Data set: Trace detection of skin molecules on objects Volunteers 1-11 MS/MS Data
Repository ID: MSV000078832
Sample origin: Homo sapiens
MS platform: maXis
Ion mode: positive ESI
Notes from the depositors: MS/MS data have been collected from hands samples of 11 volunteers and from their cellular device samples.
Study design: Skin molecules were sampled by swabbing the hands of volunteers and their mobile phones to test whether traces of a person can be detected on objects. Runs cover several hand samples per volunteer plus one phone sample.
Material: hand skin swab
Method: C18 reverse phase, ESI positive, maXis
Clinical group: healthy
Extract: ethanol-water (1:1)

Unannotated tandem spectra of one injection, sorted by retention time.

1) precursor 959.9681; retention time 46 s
512.2025	93
527.0637	122
542.6190	145
623.9479	97
721.5247	103
828.7904	148
914.5596	103
941.1118	145
958.0084	93
959.9695	999

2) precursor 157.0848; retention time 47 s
97.9921	100
106.9943	158
115.9719	113
124.9752	178
125.0064	107
128.0173	89
128.9484	122
133.9785	122
142.9851	134
157.0828	999

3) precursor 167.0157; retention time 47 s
84.9647	454
105.9641	390
106.9902	418
121.9653	418
125.8930	454
125.9897	999
130.9731	318
143.9988	436
147.9900	345
156.0050	536

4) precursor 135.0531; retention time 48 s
97.9901	145
111.8688	141
120.0575	145
135.0523	999

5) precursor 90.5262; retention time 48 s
79.0168	315
79.0788	76
80.3252	117
88.0225	999
88.1636	134
88.5225	333
90.5259	380

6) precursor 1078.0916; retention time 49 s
157.0831	999
158.0874	189
580.8053	97
622.2963	102
665.7111	79
671.6512	89
766.6924	82
835.4821	69
859.7314	112
943.9931	74

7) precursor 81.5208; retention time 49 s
79.0204	999
79.1088	285

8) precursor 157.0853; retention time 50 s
125.0264	185
128.9507	105
133.0343	107
134.9751	107
138.9505	137
139.0115	97
142.9848	303
144.8615	110
145.9863	124
157.0836	999

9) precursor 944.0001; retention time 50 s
133.1008	230
135.0514	212
579.2773	258
669.9771	230
722.7451	240
752.8502	208
773.7133	172
789.7895	185
933.0837	212
943.9911	999

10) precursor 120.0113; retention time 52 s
84.9716	400
101.9491	391
102.9698	358
117.1508	50
120.0114	999

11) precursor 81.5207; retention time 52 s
79.0172	999
79.9015	129

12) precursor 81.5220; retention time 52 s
79.0160	999
79.5162	981

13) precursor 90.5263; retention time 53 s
79.0188	999
79.0522	74
79.0663	114
88.0236	818

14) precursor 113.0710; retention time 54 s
83.0454	215
86.0593	430
87.0633	195
87.0893	195
113.0732	999

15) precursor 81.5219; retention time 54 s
79.0164	999
79.0681	133

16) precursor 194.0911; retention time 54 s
82.1068	141
119.0008	278
135.0546	999
136.0703	189
136.9370	52
141.9795	254
151.9503	198
169.9565	212

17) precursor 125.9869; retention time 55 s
84.9576	999
86.0586	784
97.0102	721
100.0742	455
102.9719	746
104.0220	519
116.0320	607
116.9916	582
122.9668	670
124.0410	594

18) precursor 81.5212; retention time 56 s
79.0191	999
80.0170	571

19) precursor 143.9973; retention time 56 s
84.9715	367
86.0732	385
104.0036	422
120.0269	532
122.0184	440
125.1041	477
125.9888	477
133.9786	999
141.0424	321
143.9984	394

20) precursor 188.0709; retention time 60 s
114.9717	872
125.9888	904
141.9722	301
145.9525	143
146.0631	666
163.1116	270
170.9665	809
184.1273	999

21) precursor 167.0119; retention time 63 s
84.9621	674
120.0836	341
125.9666	309
125.9839	880
127.9791	476
133.9810	484
143.9964	999
146.1185	278
149.9490	380
160.0276	380

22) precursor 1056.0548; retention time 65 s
136.0724	504
349.8099	532
685.6967	321
752.3365	358
830.6363	312
877.3083	358
943.9988	660
944.0158	394
944.9971	999
947.0775	358

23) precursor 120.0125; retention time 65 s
95.7993	83
120.0134	999

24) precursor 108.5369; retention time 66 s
89.5075	491
98.5107	999
100.3409	191
104.0381	466
107.0148	416

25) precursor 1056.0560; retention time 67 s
96.9200	190
133.0961	401
136.0748	274
475.4512	289
739.8259	260
810.2313	310
868.5591	197
878.0099	310
943.9962	999
1005.8140	394

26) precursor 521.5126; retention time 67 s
242.0396	457
301.8888	449
387.3823	440
439.9919	432
441.8420	423
446.7889	483
451.4870	449
452.2030	517
498.4935	999
510.1395	423

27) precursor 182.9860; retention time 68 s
97.9664	458
101.9498	504
113.9631	412
121.1036	367
125.9839	449
140.9598	376
141.9588	999
156.1445	358
156.1494	706
159.9646	348

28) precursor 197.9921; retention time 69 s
116.9764	405
129.8488	391
156.9639	782
157.9611	311
158.0051	420
158.9663	326
174.9734	999
176.9703	485
176.9948	326
179.9253	282

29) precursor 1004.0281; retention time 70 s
598.6847	360
722.1619	306
768.4331	315
880.2567	450
888.6439	270
927.6234	306
938.1812	342
942.9449	279
943.9730	999
944.9938	414

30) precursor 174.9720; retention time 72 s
88.9496	214
97.9881	225
106.9922	199
141.9604	267
156.9622	753
157.9561	194
158.0024	450
158.1136	220
158.9600	194
174.9734	999

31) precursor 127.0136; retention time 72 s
84.9578	999
91.9896	333
97.9882	233
102.9699	422
112.0372	466
115.0308	522
116.0063	422
116.0234	588
123.8816	166
124.0432	555

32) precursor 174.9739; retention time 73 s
101.9392	39
106.9923	230
113.0563	329
154.0216	361
156.9604	177
158.0004	999
158.1187	381
158.9677	289
163.0890	309

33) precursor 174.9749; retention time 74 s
106.9911	357
110.0064	306
125.0019	248
149.9586	372
156.9594	343
158.0002	248
158.0285	372
159.0026	233
174.9752	999

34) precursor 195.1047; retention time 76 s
82.0292	363
108.9596	204
109.9542	216
121.0706	299
135.0536	999
136.0724	891
154.9731	293
170.9664	331
171.1745	248
173.8835	267

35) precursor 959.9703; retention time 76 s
701.2787	250
705.8947	182
713.7848	156
746.6473	114
788.9232	146
807.5674	161
877.6685	114
911.5208	120
949.8163	125
959.9613	999

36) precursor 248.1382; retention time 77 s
105.0366	355
134.9589	371
135.0536	429
136.0743	999
191.8358	50
232.0728	305
238.9462	272

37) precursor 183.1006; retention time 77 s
97.9675	224
118.9400	214
119.0810	255
126.9664	464
142.9765	275
143.9938	357
156.1328	265
160.9623	214
165.0939	260
183.0973	999

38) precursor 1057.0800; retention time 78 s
115.0977	362
132.1091	346
154.0907	362
483.8364	346
562.8617	354
713.7001	370
746.8759	354
819.2868	338
874.6841	435
943.9852	999

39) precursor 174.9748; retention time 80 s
102.0556	212
116.9733	197
135.0005	202
135.0513	350
156.1143	192
158.0081	266
158.1161	197
158.9701	212
162.0390	300
174.9723	999

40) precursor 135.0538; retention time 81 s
78.1106	43
86.0179	56
99.8573	24
103.8941	17
115.9997	54
125.0062	49
125.0307	71
135.0538	999

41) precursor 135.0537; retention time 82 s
102.9717	111
135.0527	999

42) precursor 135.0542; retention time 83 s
107.0663	107
121.1604	75
124.0452	86
128.9844	47
131.9559	37
132.9699	86
135.0531	999

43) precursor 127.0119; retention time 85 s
84.9613	999
101.2735	121
103.5274	355
113.1874	168
114.5371	174
116.5424	208
123.5386	416

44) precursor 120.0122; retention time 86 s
96.9977	251
107.0314	143
120.0112	999

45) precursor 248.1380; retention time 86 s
97.9921	114
107.0685	147
135.0526	733
136.0736	999
137.0704	266
173.1398	143
191.0407	195
229.0681	152
229.1433	157
239.2292	200

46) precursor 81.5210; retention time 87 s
79.0184	999
80.0189	521

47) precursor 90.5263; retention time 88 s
78.8349	333
79.0169	999
79.5157	363
79.5190	254
79.7114	115
80.3466	151
88.0230	926
88.5225	569
90.5252	466

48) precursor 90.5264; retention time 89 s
78.0369	102
79.0190	205
79.2982	82
79.3371	68
79.5179	143
88.0227	999
88.2812	55

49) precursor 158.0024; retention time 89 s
97.0120	307
106.9898	621
113.9716	362
116.9786	330
117.9335	244
130.0891	268
133.9741	393
134.9796	315
142.9812	999
158.0010	299

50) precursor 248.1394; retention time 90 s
105.9395	307
135.0558	828
136.0761	999
137.0533	228
154.0857	357
194.9056	307
207.9706	257
226.0377	350
232.0777	307
238.9184	307

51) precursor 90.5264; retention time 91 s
79.0161	904
79.0805	42
79.1955	47
88.0227	999
88.5224	268
90.5246	326

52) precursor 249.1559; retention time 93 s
101.0556	251
135.0511	571
136.0752	999
137.0768	307
149.9053	195
175.1477	186
209.1168	147
213.9416	203
224.9509	186
237.9666	281

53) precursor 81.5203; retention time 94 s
79.0163	999
79.5163	637

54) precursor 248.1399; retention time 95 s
135.0551	999
136.0733	867
137.0720	193
149.0686	218
154.0834	148
187.1080	156
193.9988	164
213.1218	169
224.0239	189
239.0691	210

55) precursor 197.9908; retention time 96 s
85.0999	302
106.9902	321
128.9506	253
152.9546	450
156.9589	444
174.9702	999
175.9723	222
176.9709	253
177.2250	222
195.1028	271

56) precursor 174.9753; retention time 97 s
106.9902	395
134.9381	314
140.9599	226
151.8424	330
154.0561	314
156.9667	274
158.0036	338
158.9701	282
163.0711	274
174.9731	999

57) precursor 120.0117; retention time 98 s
96.9945	520
120.0103	999

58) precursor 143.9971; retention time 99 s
84.9586	999
95.0262	431
103.0001	422
103.0789	504
104.0108	440
122.0202	541
125.9912	339
133.9796	504
141.0213	541
143.9963	852

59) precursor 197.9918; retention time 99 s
155.9454	339
156.9679	851
174.9720	999
176.9735	365
176.9829	339
176.9879	530
187.1271	391
195.0002	487
196.1322	530
197.9888	391

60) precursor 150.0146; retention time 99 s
88.0142	321
110.0056	339
118.0027	314
127.0157	401
130.0212	395
132.0068	999
139.0678	284
150.0129	579

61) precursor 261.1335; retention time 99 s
90.9775	389
162.0011	371
218.1510	336
219.0567	318
223.9466	221
236.9459	336
244.9819	345
251.9004	212
251.9319	371
261.1314	999

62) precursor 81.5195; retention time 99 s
79.0189	930
79.5180	999

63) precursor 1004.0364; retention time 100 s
222.9061	358
425.4503	290
566.9647	338
718.7191	277
791.1035	358
853.5726	250
872.1035	317
910.6925	310
943.9902	999
944.9967	459

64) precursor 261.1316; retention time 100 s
152.9546	264
195.0945	190
200.9268	333
206.0762	280
218.9330	296
232.0849	222
245.0347	201
245.1281	222
255.0858	185
261.1322	999

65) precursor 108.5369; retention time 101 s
98.0649	117
98.5125	999

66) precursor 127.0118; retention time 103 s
84.9588	999
97.9252	420
97.9981	262
101.0696	48
102.9659	317
109.0616	270
111.9951	389
115.0401	309
123.9170	143
124.0721	103

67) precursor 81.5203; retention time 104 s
79.0199	999

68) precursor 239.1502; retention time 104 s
90.0617	328
111.1150	312
139.1430	312
143.9963	226
155.1022	359
186.9640	297
195.1253	203
198.1401	999
220.1798	312
230.1364	429

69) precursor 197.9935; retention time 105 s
79.9087	356
111.0605	398
129.0178	415
153.0680	339
156.9605	999
157.9613	542
174.9691	508
187.0402	415
192.9809	779
194.9722	406

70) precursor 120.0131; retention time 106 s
74.9565	469
80.0368	300
97.0298	584
120.0127	999

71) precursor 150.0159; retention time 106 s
110.0108	522
119.0074	999
127.0113	495
128.0228	513
128.9666	339
132.0004	532
134.9359	330
150.0137	697

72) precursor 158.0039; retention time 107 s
97.9941	295
106.9936	364
126.0425	295
133.9765	999
134.9787	308
135.9775	320
141.9581	302
142.9861	371
148.0578	371
153.9525	371

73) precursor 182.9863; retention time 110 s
84.9624	380
137.0161	401
141.9544	999
142.1359	340
143.9927	306
155.0649	360
156.1466	313
160.9911	306
163.9689	421
172.9686	415

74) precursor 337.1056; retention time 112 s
136.0679	407
189.1211	527
218.1069	462
280.9040	342
286.0811	462
303.2658	481
314.9266	389
326.9081	407
335.1328	472
337.1039	999

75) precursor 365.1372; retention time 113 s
252.0488	616
291.9746	100
306.8578	500
317.2074	566
342.1784	999

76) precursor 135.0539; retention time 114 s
107.8830	160
117.9596	84
120.9943	73
135.0538	999

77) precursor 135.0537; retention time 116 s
97.9567	235
108.0421	163
111.9930	103
115.9635	179
116.0642	201
124.0296	65
131.0006	49
135.0535	999

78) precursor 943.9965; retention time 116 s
129.0525	250
454.9739	230
562.0931	220
659.8337	190
782.7020	210
784.0881	260
790.2038	255
820.1130	235
828.6901	215
943.9948	999

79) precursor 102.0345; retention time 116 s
79.0176	865
88.0241	999
97.0284	378
100.0345	346

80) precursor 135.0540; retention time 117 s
91.0553	115
115.8928	102
116.0020	120
121.8929	97
123.0043	161
125.0020	102
135.0537	999

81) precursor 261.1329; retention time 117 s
89.0566	101
136.0355	110
141.9463	131
150.0660	129
182.9769	84
203.0270	93
231.0167	103
243.9154	99
248.9451	116
261.1321	999

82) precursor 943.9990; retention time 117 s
432.8542	162
546.7888	162
622.3857	223
720.7255	162
730.9920	150
759.4843	134
804.2365	183
838.6643	138
900.7447	195
943.9875	999

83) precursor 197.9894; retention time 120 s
129.1066	406
156.9639	374
174.9715	999
175.9671	382
176.0171	837
176.1406	455
176.9749	471
177.0267	422
193.9934	447
194.9697	422

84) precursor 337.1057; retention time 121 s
221.1458	999
225.1084	868
230.0625	720
288.1707	754
293.0802	769
312.9287	688
313.9182	720
317.9305	720
329.8781	769
335.2328	704

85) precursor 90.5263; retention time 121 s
79.0165	542
80.0135	342
88.0221	999
88.5224	335
88.8502	121
90.5257	428

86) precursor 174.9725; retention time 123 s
79.0875	320
93.9956	288
106.9932	392
153.9671	416
155.0697	416
156.9620	663
158.0056	304
160.0752	480
171.8544	408
174.9712	999

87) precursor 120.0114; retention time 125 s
78.9903	215
97.0006	340
97.0376	313
102.0114	294
110.0274	353
120.0088	999

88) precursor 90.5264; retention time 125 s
79.0163	548
79.3957	124
79.5215	252
81.5221	301
88.0224	999
88.5243	317
88.5374	242
90.5284	317

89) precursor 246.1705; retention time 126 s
85.0306	530
93.9957	408
113.1007	487
133.0596	521
134.0134	382
135.0532	521
153.0630	452
201.1244	382
207.1055	356
246.1711	999

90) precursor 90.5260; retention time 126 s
79.0156	880
88.0244	999
88.0591	339

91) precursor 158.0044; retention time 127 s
90.9776	388
106.9935	448
116.9745	393
125.0026	491
126.0226	339
135.0353	273
135.9776	262
139.1195	295
141.9549	388
142.9849	999

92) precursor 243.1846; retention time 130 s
85.0981	316
102.0898	273
135.1184	280
159.0754	259
199.9554	367
201.1411	359
220.9446	467
221.9331	439
225.1237	316
243.1843	999

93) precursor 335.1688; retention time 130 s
164.9840	125
205.7708	708
209.0591	125
229.2456	875
286.9024	291
293.1719	875
295.0718	978
313.2030	625
331.2249	999

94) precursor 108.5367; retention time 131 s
86.0327	902
89.9409	725
96.0098	467
98.0157	999

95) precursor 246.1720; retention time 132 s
86.0973	454
135.0536	999
139.0349	335
187.0944	321
199.1827	293
223.0189	412
224.1400	440
227.1785	300
230.9259	384
246.1752	468

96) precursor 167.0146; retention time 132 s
84.9610	410
102.9718	271
120.0793	364
121.0598	325
125.9855	999
126.0313	325
143.9954	310
156.0671	294
158.9927	256
162.0036	465

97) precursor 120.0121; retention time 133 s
88.0217	482
97.0278	421
101.9492	315
102.0195	394
102.9739	412
120.0137	999

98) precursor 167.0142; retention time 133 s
84.9592	563
85.9553	267
102.9719	256
119.0832	192
125.0575	244
125.9879	999
126.0381	134
126.9687	244
143.9904	197

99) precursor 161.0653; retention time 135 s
97.9763	455
113.0372	485
127.0494	350
139.0264	365
139.0468	350
143.9978	850
146.0584	410
161.0679	999

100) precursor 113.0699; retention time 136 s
86.0622	316
101.9150	105
113.0701	999
